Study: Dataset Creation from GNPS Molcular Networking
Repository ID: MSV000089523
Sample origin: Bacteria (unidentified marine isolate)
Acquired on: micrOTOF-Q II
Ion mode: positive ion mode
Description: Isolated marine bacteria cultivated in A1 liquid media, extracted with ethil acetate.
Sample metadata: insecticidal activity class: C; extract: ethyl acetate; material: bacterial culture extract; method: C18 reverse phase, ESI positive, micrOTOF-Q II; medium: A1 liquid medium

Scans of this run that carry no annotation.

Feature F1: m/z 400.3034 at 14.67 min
(91.050 20)
(102.048 42)
(112.072 18)
(120.070 36)
(362.256 22)
(364.275 30)
(380.263 23)
(382.283 24)
(383.296 22)
(398.337 100)

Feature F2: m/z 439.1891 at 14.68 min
(303.136 100)
(304.142 11)
(320.155 5)
(378.293 13)
(420.268 9)
(422.285 12)
(437.278 15)

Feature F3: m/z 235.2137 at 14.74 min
(91.049 100)
(103.051 43)
(105.084 39)
(107.070 31)
(111.043 26)
(113.008 35)
(117.063 29)
(130.060 30)
(133.075 31)
(217.205 22)

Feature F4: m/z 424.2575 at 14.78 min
(105.065 7)
(302.114 6)
(353.244 14)
(371.264 15)
(372.249 7)
(404.226 7)
(405.232 9)
(406.250 24)
(422.242 29)
(424.259 100)

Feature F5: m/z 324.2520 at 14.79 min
(97.003 27)
(103.052 27)
(103.998 26)
(106.069 34)
(131.058 40)
(273.186 100)
(296.123 30)
(299.808 29)
(306.103 27)
(322.111 33)

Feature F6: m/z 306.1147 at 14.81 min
(97.006 29)
(99.024 58)
(101.017 5)
(119.067 4)
(152.053 100)
(153.049 6)
(306.113 51)

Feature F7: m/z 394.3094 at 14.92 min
(98.092 11)
(99.092 1)
(102.054 1)
(105.071 1)
(126.125 1)
(133.098 2)
(378.263 3)
(379.277 1)
(392.278 2)
(394.307 100)

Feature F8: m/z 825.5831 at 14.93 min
(120.063 62)
(346.255 85)
(396.271 80)
(410.268 69)
(412.263 71)
(414.283 58)
(436.261 64)
(440.296 100)
(480.328 100)
(481.333 62)

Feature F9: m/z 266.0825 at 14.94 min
(91.050 14)
(102.046 7)
(109.029 32)
(111.043 100)
(112.049 8)
(129.056 12)
(130.064 11)
(133.056 7)

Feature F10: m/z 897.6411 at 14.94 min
(120.063 59)
(418.312 100)
(419.314 59)
(422.242 40)
(437.255 33)
(440.296 33)
(480.329 36)
(481.325 55)
(482.336 33)
(483.169 47)

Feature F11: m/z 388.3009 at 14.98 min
(118.083 11)
(271.167 12)
(317.222 11)
(335.234 60)
(336.241 18)
(352.281 17)
(353.247 100)
(354.252 30)
(371.258 58)
(372.253 10)

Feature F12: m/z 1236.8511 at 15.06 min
(353.246 47)
(371.256 22)
(389.268 69)
(390.269 20)
(424.305 58)
(425.306 18)
(813.547 21)
(830.575 100)
(831.577 58)
(832.579 16)
